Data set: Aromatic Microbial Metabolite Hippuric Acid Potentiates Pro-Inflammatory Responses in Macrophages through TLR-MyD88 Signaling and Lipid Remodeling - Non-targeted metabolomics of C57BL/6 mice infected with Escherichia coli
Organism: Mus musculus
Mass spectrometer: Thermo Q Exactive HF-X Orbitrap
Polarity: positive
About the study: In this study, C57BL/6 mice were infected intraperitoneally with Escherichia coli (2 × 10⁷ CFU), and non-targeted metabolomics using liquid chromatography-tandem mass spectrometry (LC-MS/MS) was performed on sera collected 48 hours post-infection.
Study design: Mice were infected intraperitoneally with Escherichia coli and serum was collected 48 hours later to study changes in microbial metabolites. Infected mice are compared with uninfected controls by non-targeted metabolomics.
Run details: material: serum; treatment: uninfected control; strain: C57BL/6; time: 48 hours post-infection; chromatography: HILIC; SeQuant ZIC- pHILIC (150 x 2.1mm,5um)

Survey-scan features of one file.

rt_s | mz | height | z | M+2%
122 | 171.1133 | 2.0e7 | 1 | -
122 | 190.1079 | 1.2e7 | 1 | -
122 | 141.1139 | 1.0e7 | 1 | -
123 | 212.0956 | 1.3e8 | 1 | 5
124 | 194.0851 | 1.9e7 | 1 | 4
136 | 192.1600 | 8.2e6 | - | -
146 | 192.1600 | 9.8e6 | - | -
150 | 195.1233 | 7.3e6 | - | -
154 | 212.0956 | 1.8e7 | - | -
157 | 202.1806 | 1.6e7 | - | -
158 | 123.0556 | 2.7e7 | - | -
160 | 194.0817 | 1.6e7 | 1 | -
161 | 151.0969 | 1.3e7 | 1 | -
161 | 195.1233 | 9.0e6 | 1 | -
161 | 168.1235 | 8.1e6 | 1 | -
164 | 55.1480 | 1.0e7 | - | -
164 | 57.8146 | 9.4e6 | - | -
165 | 202.1806 | 4.4e8 | 1 | 1
165 | 123.0556 | 2.3e8 | 1 | -
165 | 186.0861 | 4.4e7 | 1 | 4
165 | 111.0540 | 2.7e7 | - | -
165 | 266.1521 | 2.7e7 | 1 | -
165 | 180.0660 | 2.2e7 | 1 | -
165 | 426.3222 | 1.8e7 | 1 | -
165 | 355.2637 | 1.3e7 | 1 | -
165 | 105.0338 | 1.3e7 | 1 | -
165 | 373.2743 | 9.2e6 | 1 | -
165 | 102.0917 | 7.4e6 | - | -
165 | 150.0588 | 7.0e6 | - | -
166 | 153.0663 | 5.5e7 | 1 | -
166 | 247.1083 | 3.2e7 | 1 | -
166 | 154.0503 | 7.8e6 | - | -
167 | 127.0506 | 1.8e7 | 1 | -
170 | 116.0709 | 1.0e7 | 1 | -
171 | 134.0604 | 1.5e8 | 1 | -
171 | 151.0969 | 7.7e6 | - | -
171 | 149.0238 | 7.5e6 | - | -
174 | 123.0556 | 2.2e7 | - | -
175 | 260.1862 | 1.1e7 | 1 | -
179 | 151.0969 | 7.6e6 | - | -
184 | 212.0956 | 4.3e7 | - | -
186 | 149.0238 | 7.4e6 | - | -
189 | 118.0866 | 7.5e6 | 1 | -
193 | 118.0866 | 9.0e6 | - | -
195 | 171.1496 | 9.1e6 | - | -
198 | 212.0957 | 5.7e7 | - | -
198 | 194.0851 | 8.1e6 | - | -
199 | 123.0557 | 1.6e7 | - | -
201 | 220.1185 | 6.7e7 | - | -
202 | 212.0957 | 5.6e7 | - | -
205 | 212.0957 | 5.5e7 | - | -
207 | 202.1807 | 1.5e7 | - | -
207 | 171.1496 | 1.1e7 | 1 | -
210 | 104.0709 | 1.4e7 | - | -
212 | 232.1549 | 1.8e7 | - | -
213 | 123.0557 | 1.4e7 | - | -
213 | 239.1396 | 7.1e6 | - | -
214 | 149.0238 | 8.6e6 | - | -
216 | 104.0709 | 1.4e7 | - | -
225 | 239.1396 | 7.0e6 | 1 | -
227 | 212.0956 | 4.8e7 | - | -
227 | 151.0969 | 8.6e6 | - | -
228 | 232.1549 | 5.3e7 | 1 | -
230 | 149.0238 | 8.8e6 | - | -
230 | 239.1395 | 7.0e6 | - | -
231 | 104.0709 | 1.6e7 | - | -
232 | 139.0506 | 8.3e6 | 1 | -
233 | 212.0956 | 5.6e7 | - | -
236 | 114.0665 | 1.4e7 | - | -
240 | 104.0709 | 1.6e7 | - | -
240 | 268.1045 | 7.6e6 | 1 | -
244 | 114.0665 | 1.6e8 | - | -
245 | 149.0238 | 8.2e6 | - | -
249 | 114.0665 | 3.1e8 | 1 | -
256 | 227.1256 | 1.1e7 | - | -
257 | 114.0665 | 4.2e8 | 1 | -
262 | 114.0665 | 3.7e8 | 1 | -
264 | 218.1393 | 1.1e7 | - | -
264 | 149.0238 | 8.3e6 | - | -
264 | 158.1180 | 8.1e6 | - | -
268 | 137.0813 | 2.9e7 | - | -
268 | 104.0709 | 1.5e7 | - | -
268 | 254.1411 | 8.0e6 | 1 | -
269 | 218.1393 | 1.8e7 | - | -
269 | 158.1180 | 9.3e6 | - | -
269 | 149.0238 | 8.5e6 | - | -
270 | 104.0710 | 1.6e7 | - | -
273 | 154.1078 | 9.6e6 | 1 | 2
274 | 212.0957 | 4.7e7 | - | -
274 | 137.0813 | 3.4e7 | 1 | 1
275 | 158.1181 | 1.1e7 | 1 | -
277 | 61.0400 | 2.8e7 | - | -
277 | 151.0970 | 8.5e6 | - | -
279 | 121.0724 | 1.3e7 | - | -
281 | 61.0400 | 1.0e8 | - | -
281 | 114.0666 | 4.0e7 | - | -
282 | 61.0400 | 1.3e8 | - | -
283 | 114.0667 | 3.0e7 | - | -
284 | 104.0709 | 7.7e6 | - | -
286 | 61.0400 | 2.5e8 | 1 | -
286 | 218.1393 | 3.4e7 | 1 | -
291 | 61.0399 | 3.2e8 | - | -
291 | 102.0665 | 1.4e7 | - | -
293 | 61.0399 | 4.1e8 | - | -
294 | 121.0723 | 1.7e8 | - | -
295 | 61.0399 | 4.0e8 | - | -
295 | 85.1324 | 2.1e7 | - | -
295 | 76.0759 | 2.0e7 | - | -
296 | 102.0665 | 1.4e7 | 1 | -
299 | 61.0399 | 4.3e8 | 1 | -
299 | 121.0723 | 1.9e8 | 1 | -
300 | 85.1324 | 3.6e7 | - | -
301 | 212.0956 | 2.1e7 | - | -
302 | 76.0759 | 3.8e7 | - | -
304 | 61.0399 | 3.7e8 | - | -
304 | 121.0725 | 1.4e8 | 1 | -
304 | 102.0666 | 1.1e7 | - | -
308 | 61.0399 | 2.7e8 | - | -
308 | 85.1324 | 6.7e7 | - | -
308 | 76.0759 | 5.4e7 | - | -
309 | 137.0462 | 1.9e7 | - | -
310 | 85.1324 | 6.8e7 | - | -
312 | 85.1324 | 8.6e7 | - | -
312 | 120.0811 | 3.4e7 | 1 | -
312 | 195.1232 | 7.6e6 | - | -
314 | 61.0400 | 2.0e8 | - | -
315 | 166.0867 | 1.6e8 | - | -
315 | 76.0759 | 7.2e7 | - | -
315 | 120.0811 | 6.7e7 | 1 | -
315 | 144.1023 | 2.7e7 | - | -
315 | 114.0666 | 2.4e7 | - | -
318 | 85.1324 | 1.0e8 | - | -
319 | 76.0759 | 7.6e7 | - | -
319 | 151.0969 | 1.0e7 | 1 | 2
319 | 195.1232 | 7.4e6 | - | -
320 | 144.1023 | 3.0e7 | 1 | -
320 | 114.0665 | 2.4e7 | - | -
321 | 85.1324 | 1.2e8 | - | -
321 | 120.0811 | 1.0e8 | - | -
322 | 166.0867 | 2.5e8 | - | -
322 | 61.0400 | 1.6e8 | - | -
324 | 120.0811 | 1.1e8 | 1 | -
324 | 76.0759 | 8.3e7 | 1 | -
324 | 171.1132 | 8.0e6 | - | -
326 | 166.0867 | 2.6e8 | 1 | -
326 | 61.0400 | 1.5e8 | - | -
326 | 85.1324 | 1.3e8 | 1 | -
326 | 129.1050 | 1.8e7 | - | -
326 | 103.0545 | 9.8e6 | 1 | -
326 | 168.1234 | 7.7e6 | 1 | -
327 | 176.1139 | 5.0e7 | - | -
328 | 61.0399 | 1.4e8 | - | -
328 | 149.0237 | 7.4e6 | - | -
329 | 121.0844 | 9.5e6 | - | -
330 | 144.1023 | 2.3e7 | - | -
330 | 114.0666 | 1.1e7 | - | -
330 | 204.1235 | 1.0e7 | - | -
332 | 120.0811 | 1.0e8 | - | -
332 | 118.0866 | 3.9e7 | - | -
332 | 104.0709 | 1.2e7 | - | -
333 | 85.1325 | 8.0e7 | - | -
335 | 61.0400 | 1.5e8 | - | -
336 | 85.1324 | 9.1e7 | - | -
336 | 204.1236 | 5.5e7 | - | -
336 | 76.0759 | 3.5e7 | - | -
336 | 112.0509 | 2.0e7 | - | -
338 | 61.0400 | 1.6e8 | - | -
338 | 121.0724 | 4.9e7 | - | -
338 | 171.1132 | 8.9e6 | - | -
339 | 112.0509 | 2.3e7 | - | -
340 | 118.0866 | 1.9e8 | - | -
341 | 112.0509 | 2.6e7 | 1 | -
344 | 76.0760 | 1.6e7 | - | -
345 | 121.0723 | 5.3e7 | - | -
345 | 130.0866 | 8.7e6 | 1 | -
346 | 118.0865 | 6.0e8 | - | -
346 | 61.0400 | 1.6e8 | - | -
347 | 104.0709 | 1.5e7 | - | -
349 | 132.1022 | 4.1e7 | - | -
351 | 86.0967 | 9.6e6 | - | -
353 | 85.0287 | 8.7e6 | - | -
355 | 204.1235 | 7.5e8 | - | -
355 | 212.0956 | 5.6e7 | - | -
357 | 118.0866 | 1.5e9 | 1 | -
357 | 132.1023 | 1.7e8 | - | -
359 | 204.1291 | 7.7e6 | - | -
360 | 118.0865 | 1.8e9 | 1 | -
360 | 132.1023 | 3.0e8 | - | -
362 | 76.0759 | 1.0e7 | - | -
363 | 86.0967 | 4.5e7 | - | -
363 | 204.1178 | 8.7e6 | - | -
363 | 235.1657 | 8.3e6 | - | -
363 | 204.1185 | 7.7e6 | - | -
364 | 118.0865 | 1.7e9 | 1 | -
364 | 85.0287 | 1.6e7 | 1 | -
364 | 85.1324 | 1.3e7 | - | -
365 | 204.1235 | 1.2e9 | 1 | 1
365 | 104.0709 | 1.9e7 | - | -
366 | 51.0301 | 1.1e7 | - | -
366 | 51.0305 | 8.7e6 | - | -
367 | 132.1023 | 4.0e8 | - | -
367 | 204.1280 | 9.8e6 | - | -
368 | 118.0891 | 1.1e7 | - | -
369 | 61.0400 | 2.1e7 | - | -
371 | 132.1022 | 4.0e8 | - | -
372 | 86.0967 | 5.7e7 | - | -
372 | 104.0709 | 2.8e7 | - | -
372 | 194.0851 | 1.4e7 | - | -
374 | 61.0400 | 2.5e7 | - | -
374 | 92.1105 | 7.6e6 | - | -
375 | 118.0865 | 1.0e9 | - | -
375 | 171.1132 | 1.4e7 | - | -
376 | 130.0867 | 1.5e7 | 1 | -
379 | 202.1192 | 7.5e6 | 1 | -
381 | 149.0237 | 8.8e6 | - | -
382 | 194.0850 | 1.8e7 | 1 | -
383 | 86.0967 | 8.5e7 | 1 | -
383 | 171.1132 | 1.6e7 | - | -
384 | 133.1056 | 2.7e7 | 1 | -
385 | 86.0966 | 9.2e7 | 1 | -
385 | 139.1194 | 7.2e7 | 1 | -
385 | 138.0553 | 5.9e7 | - | -
385 | 92.1105 | 1.8e7 | - | -
386 | 132.1022 | 4.1e8 | 1 | -
386 | 118.0865 | 2.8e8 | 1 | -
386 | 150.0587 | 4.9e7 | - | -
387 | 86.0967 | 9.4e7 | 1 | -
388 | 132.1023 | 3.7e8 | 1 | -
388 | 118.0866 | 2.3e8 | - | -
388 | 104.0709 | 3.8e7 | - | -
388 | 156.0725 | 1.4e7 | - | -
391 | 86.0966 | 6.9e7 | - | -
391 | 520.3405 | 1.5e7 | 1 | -
391 | 496.3403 | 1.3e7 | 1 | -
392 | 150.0586 | 1.6e8 | - | -
392 | 139.1193 | 4.9e7 | - | -
392 | 248.1496 | 1.9e7 | 1 | -
393 | 61.0399 | 1.6e7 | - | -
394 | 138.0552 | 1.2e8 | 1 | -
394 | 156.0724 | 4.3e7 | - | -
394 | 152.0543 | 1.3e7 | - | -
399 | 156.0724 | 6.0e7 | - | -
399 | 133.0320 | 5.3e7 | - | -
399 | 104.0708 | 4.4e7 | - | -
399 | 194.0850 | 2.1e7 | - | -
399 | 171.1131 | 1.6e7 | - | -
399 | 152.0544 | 1.6e7 | - | -
399 | 166.0866 | 1.0e7 | - | -
400 | 61.0399 | 1.7e7 | - | -
401 | 138.0552 | 5.8e7 | - | -
401 | 132.1022 | 5.6e7 | - | -
401 | 151.0620 | 1.9e7 | 1 | 2
401 | 138.0491 | 8.2e6 | - | -
402 | 118.0865 | 5.2e7 | - | -
403 | 104.0708 | 7.3e7 | - | -
403 | 156.0724 | 7.1e7 | 1 | 4
403 | 151.0619 | 2.0e7 | 1 | -
403 | 104.0531 | 1.6e7 | 1 | -
403 | 171.1131 | 1.6e7 | - | -
404 | 150.0586 | 3.9e8 | 1 | 5
404 | 118.0865 | 4.8e7 | - | -
404 | 138.0552 | 4.8e7 | - | -
404 | 132.1022 | 4.4e7 | - | -
405 | 61.0399 | 2.2e7 | 1 | -
406 | 133.0321 | 5.8e7 | - | -
408 | 104.0708 | 1.3e8 | - | -
409 | 205.0976 | 2.6e7 | - | -
409 | 149.0237 | 8.9e6 | - | -
410 | 104.0708 | 1.7e8 | - | -
413 | 104.0709 | 1.9e8 | 1 | -
414 | 104.0708 | 2.1e8 | 1 | -
414 | 205.0976 | 1.6e8 | 1 | -
414 | 112.0508 | 4.1e7 | 1 | -
414 | 190.1078 | 8.4e6 | 1 | -
414 | 146.0603 | 7.6e6 | - | -
415 | 244.0932 | 3.0e7 | 1 | -
417 | 150.0587 | 7.8e7 | - | -
417 | 189.0744 | 1.9e7 | - | -
418 | 104.0708 | 1.9e8 | - | -
418 | 171.1132 | 1.3e7 | - | -
419 | 205.0976 | 2.8e8 | - | -
419 | 146.0604 | 1.4e7 | - | -
419 | 144.0811 | 8.0e6 | - | -
419 | 159.0920 | 7.1e6 | - | -
422 | 205.0976 | 3.1e8 | 1 | 1
422 | 188.0710 | 2.6e8 | 1 | 1
422 | 146.0604 | 1.7e7 | 1 | -
422 | 409.1876 | 1.5e7 | 1 | 3
422 | 159.0921 | 1.0e7 | 1 | -
423 | 212.0955 | 2.3e8 | - | -
423 | 144.0812 | 9.9e6 | 1 | -
423 | 214.0913 | 9.6e6 | 1 | -
424 | 118.0865 | 1.3e8 | - | -
424 | 227.0795 | 7.6e6 | 1 | -
426 | 148.0972 | 1.8e7 | 1 | -
429 | 130.0866 | 3.5e7 | - | -
430 | 146.0604 | 1.0e7 | - | -
431 | 72.0810 | 2.2e7 | - | -
431 | 116.0709 | 1.1e7 | - | -
431 | 214.0913 | 1.1e7 | - | -
432 | 118.0865 | 3.2e8 | - | -
432 | 104.0709 | 4.1e7 | - | -
433 | 130.0866 | 4.9e7 | 1 | -
436 | 212.0956 | 2.3e8 | 1 | 1
436 | 124.1004 | 3.0e7 | - | -
436 | 122.0847 | 2.4e7 | - | -
437 | 118.0865 | 4.0e8 | 1 | -
437 | 72.0810 | 3.2e7 | 1 | -
437 | 194.0850 | 1.6e7 | - | -
438 | 116.0709 | 3.7e8 | - | -
438 | 70.0654 | 8.4e6 | - | -
440 | 118.0865 | 3.0e8 | - | -
440 | 72.0810 | 2.9e7 | - | -
441 | 116.0709 | 7.5e8 | - | -
442 | 116.0709 | 8.5e8 | 1 | 1
442 | 133.0611 | 4.0e7 | 1 | -
444 | 118.0865 | 1.9e8 | - | -
445 | 116.0709 | 1.0e9 | 1 | -
445 | 115.0507 | 2.2e7 | 1 | -
445 | 70.0654 | 1.9e7 | 1 | -
447 | 122.0847 | 1.8e8 | - | -
449 | 70.0654 | 1.7e7 | 1 | -
450 | 116.0709 | 7.0e8 | 1 | -
450 | 122.0847 | 1.6e8 | - | -
453 | 116.0709 | 4.5e8 | - | -
454 | 162.1128 | 1.2e8 | - | -
454 | 118.0865 | 2.4e7 | - | -
455 | 130.1594 | 9.1e6 | 1 | -
457 | 118.0865 | 7.7e7 | - | -
457 | 204.1235 | 2.2e7 | - | -
460 | 143.0819 | 1.7e7 | 1 | -
461 | 170.0929 | 3.8e7 | 1 | 2
461 | 162.1080 | 9.5e6 | - | -
463 | 169.0361 | 4.8e7 | 1 | -
463 | 204.1235 | 7.2e6 | - | -
464 | 189.1238 | 2.5e7 | 1 | -
464 | 162.1168 | 1.8e7 | 1 | 26
465 | 162.1160 | 1.8e7 | 1 | 82
466 | 146.1179 | 4.1e7 | - | -
467 | 162.1128 | 2.2e9 | 1 | 1
467 | 171.1693 | 8.6e8 | 1 | 1
467 | 163.1161 | 1.7e8 | 1 | 1
469 | 161.0926 | 1.6e7 | - | -
470 | 146.1179 | 7.7e7 | 1 | -
470 | 104.0709 | 4.3e7 | - | -
470 | 136.0760 | 4.3e7 | - | -
472 | 160.1337 | 2.6e8 | 1 | 1
472 | 165.0550 | 3.6e7 | 1 | -
472 | 119.0494 | 9.1e6 | 1 | -
472 | 166.0535 | 8.5e6 | - | -
473 | 104.0709 | 4.6e7 | - | -
473 | 161.0925 | 2.7e7 | 1 | -
473 | 123.0443 | 2.0e7 | 1 | -
473 | 194.0850 | 1.2e7 | - | -
474 | 182.0816 | 2.8e8 | 1 | 1
474 | 192.1088 | 4.9e7 | - | -
474 | 136.0761 | 4.9e7 | 1 | -
474 | 172.1727 | 1.7e7 | - | -
474 | 147.0444 | 8.4e6 | 1 | -
474 | 91.0545 | 7.9e6 | 1 | -
474 | 145.0999 | 7.6e6 | - | -
475 | 163.1163 | 3.0e7 | - | -
476 | 153.1588 | 9.4e6 | 1 | -
476 | 214.0913 | 9.1e6 | - | -
476 | 149.0237 | 8.0e6 | 1 | -
477 | 166.0537 | 6.5e7 | 1 | 4
481 | 149.0237 | 9.3e6 | - | -
482 | 104.0709 | 7.0e7 | - | -
483 | 175.1081 | 1.2e8 | 1 | -
483 | 122.0815 | 1.9e7 | 1 | -
484 | 259.0930 | 3.3e7 | 1 | 1
485 | 229.1188 | 1.5e7 | 1 | -
487 | 104.0709 | 6.4e7 | 1 | -
487 | 176.1115 | 1.1e7 | 1 | -
487 | 149.0238 | 8.2e6 | - | -
488 | 214.0913 | 7.1e6 | - | -
490 | 104.0709 | 4.6e7 | - | -
498 | 104.0709 | 3.0e7 | - | -
502 | 90.0553 | 7.2e6 | 1 | -
502 | 194.0851 | 7.1e6 | - | -
503 | 203.0531 | 2.9e7 | 1 | 1
503 | 120.0659 | 1.2e7 | - | -
507 | 104.0709 | 4.1e7 | - | -
507 | 386.1470 | 1.0e7 | 1 | 3
507 | 134.0815 | 1.0e7 | 1 | -
508 | 120.0658 | 1.8e8 | 1 | -
508 | 198.0977 | 6.9e7 | 1 | 1
508 | 126.0223 | 2.6e7 | - | -
508 | 125.0763 | 1.7e7 | - | -
508 | 180.0871 | 1.5e7 | 1 | 1
508 | 203.1396 | 8.4e6 | 1 | -
508 | 149.0238 | 7.2e6 | - | -
509 | 74.0603 | 1.1e7 | - | -
513 | 120.0659 | 4.3e8 | 1 | 1
513 | 102.0553 | 4.4e7 | 1 | -
513 | 125.0764 | 3.4e7 | - | -
516 | 127.0256 | 1.0e7 | - | -
517 | 132.0659 | 1.8e7 | - | -
518 | 126.0223 | 5.0e8 | 1 | 4
518 | 251.0372 | 4.1e7 | 1 | 8
